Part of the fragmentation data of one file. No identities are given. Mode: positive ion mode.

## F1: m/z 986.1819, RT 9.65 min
BEGIN PEAKS
> Peak: 87.0430 / 0.27
> Peak: 981.8924 / 0.37
> Peak: 982.3934 / 0.85
> Peak: 982.4893 / 0.25
> Peak: 982.8934 / 0.76
> Peak: 983.3913 / 1.00
> Peak: 983.4940 / 0.30
> Peak: 983.8915 / 0.76
> Peak: 983.9869 / 0.22
> Peak: 984.3885 / 0.45
END PEAKS

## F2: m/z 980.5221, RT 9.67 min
BEGIN PEAKS
> Peak: 119.0523 / 0.37
> Peak: 133.0855 / 0.41
> Peak: 147.0465 / 0.31
> Peak: 177.1124 / 0.29
> Peak: 189.0959 / 0.26
> Peak: 207.1054 / 0.59
> Peak: 251.1309 / 0.27
> Peak: 255.2318 / 0.28
> Peak: 283.2630 / 1.00
> Peak: 284.2655 / 0.36
END PEAKS

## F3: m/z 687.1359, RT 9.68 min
BEGIN PEAKS
> Peak: 115.0754 / 0.19
> Peak: 117.0928 / 0.18
> Peak: 175.1335 / 0.20
> Peak: 233.1719 / 0.16
> Peak: 313.1978 / 0.19
> Peak: 361.2292 / 0.16
> Peak: 447.2899 / 0.20
> Peak: 487.3298 / 0.25
> Peak: 685.4327 / 0.31
> Peak: 687.1277 / 1.00
END PEAKS

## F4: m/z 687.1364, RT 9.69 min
BEGIN PEAKS
> Peak: 175.1321 / 0.15
> Peak: 233.1768 / 0.12
> Peak: 283.2661 / 0.12
> Peak: 291.2210 / 0.11
> Peak: 331.2036 / 0.10
> Peak: 368.9437 / 0.13
> Peak: 447.2952 / 0.11
> Peak: 563.3793 / 0.12
> Peak: 685.4356 / 0.20
> Peak: 687.1373 / 1.00
END PEAKS

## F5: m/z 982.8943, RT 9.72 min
BEGIN PEAKS
> Peak: 89.0584 / 0.28
> Peak: 119.0519 / 0.28
> Peak: 133.0850 / 0.34
> Peak: 147.0468 / 0.25
> Peak: 163.0789 / 0.25
> Peak: 177.1114 / 0.24
> Peak: 207.1032 / 0.32
> Peak: 251.1310 / 0.23
> Peak: 283.2637 / 0.63
> Peak: 982.8951 / 1.00
END PEAKS

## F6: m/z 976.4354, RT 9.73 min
BEGIN PEAKS
> Peak: 119.0524 / 0.35
> Peak: 133.0857 / 0.56
> Peak: 147.0467 / 0.22
> Peak: 163.0785 / 0.37
> Peak: 207.1040 / 0.49
> Peak: 239.0948 / 0.20
> Peak: 251.1335 / 0.35
> Peak: 283.2640 / 1.00
> Peak: 284.2657 / 0.20
> Peak: 311.2954 / 0.30
END PEAKS

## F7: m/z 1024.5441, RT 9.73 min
BEGIN PEAKS
> Peak: 89.0582 / 0.17
> Peak: 133.0847 / 0.24
> Peak: 163.0802 / 0.17
> Peak: 207.1034 / 0.18
> Peak: 239.0937 / 0.13
> Peak: 255.2329 / 0.62
> Peak: 283.2640 / 1.00
> Peak: 284.2658 / 0.17
> Peak: 311.2935 / 0.16
> Peak: 1024.5422 / 0.16
END PEAKS

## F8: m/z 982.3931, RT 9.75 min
BEGIN PEAKS
> Peak: 133.0857 / 0.41
> Peak: 147.0465 / 0.23
> Peak: 163.0781 / 0.23
> Peak: 207.1040 / 0.17
> Peak: 239.0923 / 0.19
> Peak: 251.1297 / 0.15
> Peak: 283.2626 / 0.50
> Peak: 284.2644 / 0.22
> Peak: 980.5285 / 0.15
> Peak: 982.3937 / 1.00
END PEAKS

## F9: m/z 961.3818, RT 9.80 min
BEGIN PEAKS
> Peak: 89.0605 / 0.14
> Peak: 133.0882 / 0.15
> Peak: 163.0804 / 0.15
> Peak: 207.1078 / 0.18
> Peak: 283.2620 / 0.53
> Peak: 959.0036 / 0.13
> Peak: 959.3736 / 0.41
> Peak: 959.4868 / 0.26
> Peak: 959.8802 / 1.00
> Peak: 961.3805 / 0.50
END PEAKS

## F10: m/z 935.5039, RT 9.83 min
BEGIN PEAKS
> Peak: 119.0507 / 0.32
> Peak: 147.0470 / 0.32
> Peak: 163.0795 / 0.22
> Peak: 207.1055 / 0.36
> Peak: 221.1366 / 0.28
> Peak: 251.1301 / 0.22
> Peak: 281.2482 / 0.27
> Peak: 283.2621 / 1.00
> Peak: 284.2669 / 0.49
> Peak: 311.2914 / 0.42
END PEAKS

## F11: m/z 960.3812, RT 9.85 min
BEGIN PEAKS
> Peak: 89.0587 / 0.15
> Peak: 119.0520 / 0.27
> Peak: 133.0847 / 0.26
> Peak: 147.0451 / 0.18
> Peak: 163.0799 / 0.30
> Peak: 207.1049 / 0.19
> Peak: 239.0944 / 0.14
> Peak: 283.2610 / 0.46
> Peak: 284.2650 / 0.19
> Peak: 960.3796 / 1.00
END PEAKS

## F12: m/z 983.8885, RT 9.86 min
BEGIN PEAKS
> Peak: 133.0865 / 0.11
> Peak: 147.0464 / 0.20
> Peak: 283.2635 / 0.42
> Peak: 284.2662 / 0.16
> Peak: 981.0239 / 0.13
> Peak: 981.3931 / 0.62
> Peak: 981.5027 / 0.25
> Peak: 981.8924 / 1.00
> Peak: 982.0112 / 0.36
> Peak: 983.8879 / 0.49
END PEAKS

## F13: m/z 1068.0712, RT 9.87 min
BEGIN PEAKS
> Peak: 119.0522 / 0.16
> Peak: 159.1011 / 0.09
> Peak: 177.1119 / 0.10
> Peak: 227.1971 / 0.12
> Peak: 239.0962 / 0.13
> Peak: 255.2327 / 0.48
> Peak: 256.2361 / 0.13
> Peak: 283.2625 / 1.00
> Peak: 284.2654 / 0.18
> Peak: 308.2649 / 0.09
END PEAKS

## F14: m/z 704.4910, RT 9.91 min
BEGIN PEAKS
> Peak: 87.0421 / 0.75
> Peak: 117.0886 / 0.70
> Peak: 149.1323 / 0.89
> Peak: 175.1324 / 0.75
> Peak: 239.1535 / 0.73
> Peak: 291.2085 / 1.00
> Peak: 318.8757 / 0.76
> Peak: 371.2477 / 0.71
> Peak: 493.6668 / 0.73
> Peak: 671.1279 / 0.78
END PEAKS

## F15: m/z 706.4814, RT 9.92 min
BEGIN PEAKS
> Peak: 101.0977 / 0.15
> Peak: 117.0893 / 0.25
> Peak: 175.1348 / 0.22
> Peak: 233.1741 / 0.19
> Peak: 295.8865 / 0.18
> Peak: 351.2283 / 0.20
> Peak: 417.2489 / 0.21
> Peak: 548.8178 / 0.17
> Peak: 704.3456 / 0.24
> Peak: 706.4802 / 1.00
END PEAKS

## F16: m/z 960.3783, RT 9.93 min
BEGIN PEAKS
> Peak: 119.0535 / 0.12
> Peak: 133.0844 / 0.09
> Peak: 207.1040 / 0.12
> Peak: 225.0413 / 0.07
> Peak: 251.1331 / 0.08
> Peak: 283.2626 / 0.38
> Peak: 284.2671 / 0.10
> Peak: 295.1763 / 0.06
> Peak: 957.6075 / 0.06
> Peak: 960.3792 / 1.00
END PEAKS

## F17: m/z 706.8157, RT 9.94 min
BEGIN PEAKS
> Peak: 117.0883 / 0.26
> Peak: 304.0800 / 0.19
> Peak: 313.1989 / 0.22
> Peak: 317.8761 / 0.19
> Peak: 481.7921 / 0.18
> Peak: 671.4598 / 0.18
> Peak: 680.4769 / 0.25
> Peak: 690.4594 / 0.27
> Peak: 702.3065 / 0.22
> Peak: 706.8137 / 1.00
END PEAKS

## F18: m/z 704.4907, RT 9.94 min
BEGIN PEAKS
> Peak: 87.0440 / 1.00
> Peak: 229.1419 / 0.40
> Peak: 359.2074 / 0.43
> Peak: 371.2408 / 0.43
> Peak: 429.2806 / 0.61
> Peak: 546.3901 / 0.42
> Peak: 603.4066 / 0.47
> Peak: 690.4792 / 0.46
> Peak: 697.6541 / 0.39
> Peak: 701.5583 / 0.40
END PEAKS

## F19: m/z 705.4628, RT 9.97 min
BEGIN PEAKS
> Peak: 99.0832 / 0.08
> Peak: 144.0782 / 0.13
> Peak: 148.9351 / 0.08
> Peak: 158.9639 / 0.20
> Peak: 162.9982 / 0.09
> Peak: 215.1561 / 0.12
> Peak: 226.9514 / 1.00
> Peak: 227.9506 / 0.11
> Peak: 362.9191 / 0.14
> Peak: 399.9301 / 0.08
END PEAKS

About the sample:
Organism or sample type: Homo sapiens
Mass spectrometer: maXis
Preparation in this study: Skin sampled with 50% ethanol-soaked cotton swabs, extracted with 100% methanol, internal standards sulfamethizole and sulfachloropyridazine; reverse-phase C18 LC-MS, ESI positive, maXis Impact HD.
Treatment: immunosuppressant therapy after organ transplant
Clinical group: transplant recipients, chronic illness
Extract: methanol 100%
Side: Right
Method: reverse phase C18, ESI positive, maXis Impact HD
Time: lab visit
Material: axilla skin swab
Dataset: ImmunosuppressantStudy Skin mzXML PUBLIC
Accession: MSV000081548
